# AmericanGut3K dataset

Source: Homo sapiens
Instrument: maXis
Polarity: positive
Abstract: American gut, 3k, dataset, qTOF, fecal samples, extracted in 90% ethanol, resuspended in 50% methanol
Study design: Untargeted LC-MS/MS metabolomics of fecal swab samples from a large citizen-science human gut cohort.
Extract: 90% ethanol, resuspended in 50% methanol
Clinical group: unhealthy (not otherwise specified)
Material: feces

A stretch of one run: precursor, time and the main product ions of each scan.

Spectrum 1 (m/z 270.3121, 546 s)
strong (>30%): 270.3150
medium (5-30%): 148.0856 162.9073
weak (<5%): 85.0997 186.1021 228.1454 185.8890 200.1052

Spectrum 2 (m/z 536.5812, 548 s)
strong (>30%): 536.5785 282.2791
medium (5-30%): 283.2842 281.2939 351.1037 299.3098 534.5166 523.3964 363.3107 309.3289 284.2902 435.2161 99.1172 527.8010
weak (<5%): 302.2104 533.3879 198.9053 379.3076 109.1028 209.0025 110.0594 180.9764 534.3752 533.3627 160.0781 268.3019 292.8273 298.2224

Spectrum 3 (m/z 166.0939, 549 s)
strong (>30%): 166.0978 124.0877
medium (5-30%): 125.0713 84.0420 123.0928 83.0613

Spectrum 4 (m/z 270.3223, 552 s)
strong (>30%): 141.0871 225.1077 210.1816 230.1358 233.1132 214.0940 85.1030

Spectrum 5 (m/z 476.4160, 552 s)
strong (>30%): 431.3538 98.9841 432.3567
medium (5-30%): 167.0711 435.3587 221.1156 207.0994 189.0918 165.0501 474.3355 419.2374 138.0546
weak (<5%): 181.1954 383.1628 433.3673 116.9937 310.1727 85.0972 267.1683 177.1171 139.8849 141.9980 211.2349 400.3513 431.2899 473.4051 100.9887 235.1331

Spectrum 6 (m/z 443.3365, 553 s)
strong (>30%): 443.3303
medium (5-30%): 440.5113 399.2391 360.0284 204.1504 163.0722 441.3791 277.0856 402.0024 425.2465 441.1759 441.2723 441.3088 441.2408
weak (<5%): 167.0908 147.0759 217.1206 441.3466

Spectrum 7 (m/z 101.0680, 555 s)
strong (>30%): 101.0708
medium (5-30%): 100.0768
weak (<5%): 101.1088

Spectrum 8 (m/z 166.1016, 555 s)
strong (>30%): 124.0872 166.0992
medium (5-30%): 83.0619 125.0838 84.0440
weak (<5%): 148.0885 123.0904 149.0907 126.0885

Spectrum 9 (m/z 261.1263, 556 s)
strong (>30%): 233.1021 90.9809 245.1594

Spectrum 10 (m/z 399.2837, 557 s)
strong (>30%): 271.1201 397.2999 150.0694 184.8858 397.4696 91.0545 116.0618 256.1009 82.0741 257.1103 264.8040 327.1968 397.2532 258.1135 352.8072 330.1663
medium (5-30%): 285.1360 356.2341

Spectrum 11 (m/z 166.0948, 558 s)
strong (>30%): 166.0985 124.0863
medium (5-30%): 84.0454 125.0756 148.0847
weak (<5%): 149.0827 83.0580 123.0827

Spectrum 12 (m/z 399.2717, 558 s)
strong (>30%): 272.1271 271.1230 257.1089 299.1630 101.0976 355.2518 397.3318 397.2695 273.1371 396.4579 184.2117 167.1309 365.0019 361.1617 275.1685

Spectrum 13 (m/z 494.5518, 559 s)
strong (>30%): 98.9841 435.3579 492.5489 478.4745 187.0365
medium (5-30%): 365.1785 468.1652 437.2600 98.9251 145.0835 87.0458 82.9454 268.2995 454.9140 491.3288 477.4799 315.2744 242.2801 268.1686 98.0941 327.1147 478.5268 492.2787 267.1787 490.5322 421.3844 442.1762 490.9861

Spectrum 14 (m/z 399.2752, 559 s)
strong (>30%): 397.2942 307.7555 101.0959 299.1631 196.1759 296.2849 258.0977 311.2946 397.4197 271.1220 381.3962 272.1179 226.9563 356.1527 380.3126 161.1322
medium (5-30%): 397.3885 282.1355 300.1761

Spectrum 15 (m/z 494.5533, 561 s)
strong (>30%): 98.9835 435.3565
medium (5-30%): 267.1651 193.9922 299.3092 212.1982 492.5493 107.9698 367.8045 160.9181 80.9511 242.2768 461.3754 310.3066 478.4911 240.2360 435.3106 477.4817 368.3369 326.8802 438.2381 454.3426 492.4316 166.0442 456.0341 490.1083 153.0055 469.2371

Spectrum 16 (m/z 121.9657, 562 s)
strong (>30%): 121.9661
medium (5-30%): 103.9499
weak (<5%): 83.0605

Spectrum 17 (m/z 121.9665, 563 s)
strong (>30%): 121.9662
weak (<5%): 108.9486

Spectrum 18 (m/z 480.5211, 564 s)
strong (>30%): 98.9835 267.1686 313.3268 451.8862 295.8978 436.9897 315.0807 465.3965 124.9389 239.1421 478.8497 341.3824 274.2601 133.0900 477.2929 389.8044 311.2995 338.3370

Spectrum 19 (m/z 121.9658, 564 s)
strong (>30%): 121.9665
medium (5-30%): 112.9569
weak (<5%): 82.0650 103.9564

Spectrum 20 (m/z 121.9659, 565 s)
strong (>30%): 121.9661
weak (<5%): 81.0748 105.0460

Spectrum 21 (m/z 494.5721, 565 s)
strong (>30%): 494.5672
medium (5-30%): 98.9861 492.5542
weak (<5%): 453.3357 470.8495 267.1745 437.2034 99.1159 124.0362 124.0838 266.8095 491.3571 242.2852 177.1668 435.3704 492.2529 284.8128 492.3682 492.5082 435.2314 190.8861 357.1493 480.2434 375.2484 477.8136 434.9907 457.3484 453.2871

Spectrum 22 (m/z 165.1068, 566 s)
strong (>30%): 124.0875
medium (5-30%): 148.0894 83.0596 108.0694 123.0905

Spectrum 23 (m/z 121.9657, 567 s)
strong (>30%): 121.9659
medium (5-30%): 122.0939 121.9194
weak (<5%): 121.9434 122.0703 122.1421

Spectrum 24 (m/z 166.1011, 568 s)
strong (>30%): 124.0871
medium (5-30%): 125.0898 149.0797
weak (<5%): 83.0606 82.0627 150.0672 148.0876 107.9639 80.9456

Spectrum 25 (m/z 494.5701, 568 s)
strong (>30%): 494.5640
medium (5-30%): 98.9843 267.1707
weak (<5%): 453.3342 87.0449 242.2878 107.0106 215.0882 436.3820 268.1743 119.0816 195.1266 435.3527 474.3829 278.8027 433.4270 492.5426 270.3147 271.3104 233.1787 116.9950 283.1728 421.1954 491.5218 158.9661 435.3034 162.9062 172.0139

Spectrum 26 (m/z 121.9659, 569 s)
strong (>30%): 121.9655
weak (<5%): 103.8856

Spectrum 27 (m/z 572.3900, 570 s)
strong (>30%): 572.3914 570.4200
medium (5-30%): 569.4045 569.5795 227.2064 569.3213 569.4749 246.1267 215.1658 284.2741 308.3384 282.2748 85.0940 228.2043 371.2267 486.9703 283.2750 375.2345 570.2431 140.0393 184.1997 553.4288 480.8693 527.3412 532.9434 152.9995 158.1256 309.1862

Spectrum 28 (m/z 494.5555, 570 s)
strong (>30%): 98.9844 454.3390 267.1689 431.3648 491.3258 203.1268 138.8989 80.9502 173.1162 492.5514 251.8926 347.1682 415.1791 177.0682 373.2243 435.2148 453.3484 117.0885 478.4781 492.3090 233.0753 435.3640 459.4590 481.2896 421.1982 451.3569 184.8879 242.2206

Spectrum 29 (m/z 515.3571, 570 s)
strong (>30%): 515.3572
medium (5-30%): 190.9037 473.2740 228.2323 353.2262 429.3903 283.2693 89.0617 513.3297 106.1003 513.5203 231.1480
weak (<5%): 312.1747 428.2813 508.8840

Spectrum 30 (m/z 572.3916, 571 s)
strong (>30%): 572.3936 570.4129
medium (5-30%): 569.5604 570.5585 553.4183 183.2110 193.1372 109.0994 168.0347 467.2278 195.1327 528.2543 117.0864 205.1088 570.3082 301.2924 371.2226 407.1818 485.3049 251.9098 569.4585 315.2814 362.1875 569.3575 528.0667 554.5024 554.4277
